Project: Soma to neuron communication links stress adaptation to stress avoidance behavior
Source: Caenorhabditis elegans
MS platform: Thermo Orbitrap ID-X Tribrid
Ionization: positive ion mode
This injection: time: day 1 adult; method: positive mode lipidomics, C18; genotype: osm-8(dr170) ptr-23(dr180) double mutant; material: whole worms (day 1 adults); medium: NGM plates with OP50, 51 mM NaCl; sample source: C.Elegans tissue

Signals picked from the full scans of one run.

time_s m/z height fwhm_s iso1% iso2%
1323 1331.250 2.8e5 5 95 48
1324 1005.961 6.0e5 8 34 -
1327 1056.989 1.9e5 17 - -
1328 1030.973 1.7e6 6 75 -
1330 1044.989 1.1e6 6 78 31
1330 1073.021 3.5e5 6 77 -
1330 1071.005 2.1e5 6 92 -
1333 1163.052 2.0e5 5 79 33
1335 1033.993 2.8e5 5 41 11
1339 1059.005 5.1e5 5 81 35
1340 1087.037 1.6e5 6 78 34
1342 1073.021 3.2e5 5 83 33
1346 1191.084 3.3e5 5 80 39
1360 1219.115 2.7e5 5 83 40
1427 888.801 2.5e5 5 68 -
1427 860.770 2.0e5 3 58 -
1427 862.785 1.7e5 3 - -
1427 876.802 1.6e5 3 72 -
1427 903.820 1.5e5 3 - -
1532 450.358 1.9e5 281 - -
1558 450.341 1.8e5 154 - -
1559 413.266 1.5e6 201 28 -
1559 310.235 1.9e5 206 - -
1572 449.337 5.8e5 176 - -
1581 281.952 3.1e5 7 - -
1581 363.955 2.6e5 6 - -
1582 515.008 1.3e6 6 - -
1582 351.002 1.2e6 6 9 -
1582 280.954 5.5e5 7 - -
1582 362.957 5.1e5 6 - -
1582 556.996 4.7e5 6 - -
1582 271.973 3.8e5 7 - -
1582 638.999 3.3e5 6 - -
1582 296.208 3.0e5 5 - -
1582 340.234 3.0e5 5 - -
1582 282.950 2.7e5 6 - -
1582 344.985 2.6e5 6 - -
1582 262.982 2.5e5 6 - -
1582 284.972 2.3e5 6 - -
1582 364.953 1.9e5 6 - -
1582 444.960 1.7e5 6 - -
1582 284.993 1.5e5 6 - -
1584 267.120 1.7e5 33 - -
1593 271.115 1.9e5 32 - -
